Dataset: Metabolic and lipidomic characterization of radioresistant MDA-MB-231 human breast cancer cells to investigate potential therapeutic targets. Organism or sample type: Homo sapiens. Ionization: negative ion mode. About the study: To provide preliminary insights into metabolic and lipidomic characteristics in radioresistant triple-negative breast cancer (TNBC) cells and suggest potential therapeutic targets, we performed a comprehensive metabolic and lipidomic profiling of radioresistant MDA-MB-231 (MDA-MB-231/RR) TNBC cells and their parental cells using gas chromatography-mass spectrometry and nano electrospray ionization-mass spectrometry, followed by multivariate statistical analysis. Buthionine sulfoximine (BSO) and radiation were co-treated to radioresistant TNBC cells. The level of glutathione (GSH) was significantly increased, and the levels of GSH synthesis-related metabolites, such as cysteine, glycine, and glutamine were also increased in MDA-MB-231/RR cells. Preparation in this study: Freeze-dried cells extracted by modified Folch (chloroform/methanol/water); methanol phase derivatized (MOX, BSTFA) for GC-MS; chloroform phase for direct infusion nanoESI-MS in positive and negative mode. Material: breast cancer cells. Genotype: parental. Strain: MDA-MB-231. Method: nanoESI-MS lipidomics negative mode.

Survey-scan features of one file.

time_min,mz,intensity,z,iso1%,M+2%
0.48,812.4,2.5e3,-,-,-
0.48,617.5,2.4e3,-,-,-
0.48,579.9,2.4e3,-,-,-
0.48,618.5,2.1e3,-,-,-
0.48,1063.6,2.0e3,-,-,-
0.48,578.1,4.8e3,-,-,-
0.48,612.2,4.5e3,-,-,-
0.48,615.6,3.8e3,-,-,-
0.48,575.5,2.1e3,-,-,-
0.48,1042.5,2.0e3,-,-,-
0.48,1069.6,1.9e3,-,-,-
0.49,595.6,3.1e3,-,-,-
0.49,591.6,3.0e3,-,-,-
0.49,810.4,3.0e3,-,-,-
0.49,617.0,2.9e3,-,-,-
0.49,757.8,2.9e3,-,-,-
0.49,834.3,2.5e3,-,-,-
0.49,773.5,2.3e3,-,-,-
0.49,630.2,2.3e3,-,-,-
0.49,844.5,2.0e3,-,-,-
0.49,718.6,3.8e3,1,60,-
0.49,534.3,3.2e3,-,-,-
0.49,836.5,3.1e3,-,-,-
0.49,606.0,2.5e3,-,-,-
0.49,863.6,4.7e3,-,-,-
0.49,806.4,2.7e3,-,-,-
0.49,510.3,2.5e3,-,-,-
0.49,721.6,2.2e3,-,-,-
0.49,1065.8,2.1e3,-,-,-
0.49,569.4,2.0e3,-,-,-
0.49,553.2,2.0e3,-,-,-
0.49,557.4,3.4e3,-,-,-
0.49,775.7,2.4e3,-,-,-
0.49,745.6,2.0e3,-,-,-
0.49,596.2,5.1e3,-,-,-
0.49,609.3,5.0e3,-,-,-
0.49,790.5,3.6e3,-,-,-
0.49,549.4,2.5e3,-,-,-
0.49,816.4,2.2e3,-,-,-
0.50,560.6,5.0e3,-,-,-
0.50,511.0,4.3e3,-,-,-
0.50,790.5,3.8e3,-,-,-
0.50,550.0,3.3e3,-,-,-
0.50,618.2,2.8e3,-,-,-
0.50,599.5,2.7e3,-,-,-
0.50,774.6,2.3e3,-,-,-
0.50,775.5,2.3e3,-,-,-
0.50,634.3,2.1e3,-,-,-
0.50,644.0,2.0e3,-,-,-
0.50,1036.7,2.0e3,-,-,-
0.50,583.2,5.0e3,-,-,-
0.50,1040.8,2.6e3,-,-,-
0.50,621.2,2.2e3,-,-,-
0.50,622.0,2.1e3,-,-,-
0.50,747.6,4.9e3,-,-,-
0.50,818.5,3.6e3,-,-,-
0.50,630.5,2.6e3,-,-,-
0.50,1038.6,2.2e3,-,-,-
0.50,1064.2,2.1e3,1,91,-
0.50,598.9,2.0e3,-,-,-
0.50,557.0,4.5e3,-,-,-
0.50,552.2,3.5e3,-,-,-
0.50,834.4,3.3e3,-,-,-
0.50,588.6,2.8e3,-,-,-
0.50,632.8,2.7e3,-,-,-
0.50,790.0,2.7e3,-,-,-
0.50,540.5,2.5e3,1,43,-
0.50,862.6,2.4e3,-,-,-
0.51,534.5,3.5e3,-,-,-
0.51,549.2,2.9e3,-,-,-
0.51,883.6,2.3e3,-,-,-
0.51,749.6,2.2e3,-,-,-
0.51,508.4,2.2e3,-,-,-
0.51,792.5,2.1e3,-,-,-
0.51,551.8,1.9e3,-,-,-
0.51,561.6,3.8e3,-,-,-
0.51,722.6,2.5e3,-,-,-
0.51,512.3,2.3e3,-,-,-
0.51,837.5,2.2e3,-,-,-
0.51,619.2,2.1e3,-,-,-
0.51,789.6,5.0e3,-,-,-
0.51,761.3,4.6e3,-,-,-
0.51,582.0,3.2e3,-,-,-
0.51,580.0,3.0e3,-,-,-
0.51,1068.6,2.8e3,-,-,-
0.51,632.3,2.8e3,-,-,-
0.51,601.1,1.9e3,-,-,-
0.51,617.9,3.1e3,-,-,-
0.51,1041.4,2.9e3,-,-,-
0.51,589.1,3.8e3,-,-,-
0.51,509.5,3.6e3,-,-,-
0.51,597.5,3.1e3,-,-,-
0.51,889.6,2.9e3,-,-,-
0.51,1040.4,2.4e3,-,-,-
0.51,863.2,2.3e3,-,-,-
0.51,1068.4,2.2e3,-,-,-
0.51,1060.6,2.1e3,1,89,-
0.51,750.5,1.9e3,-,-,-
0.52,616.0,5.0e3,1,60,-
0.52,556.7,4.2e3,-,-,-
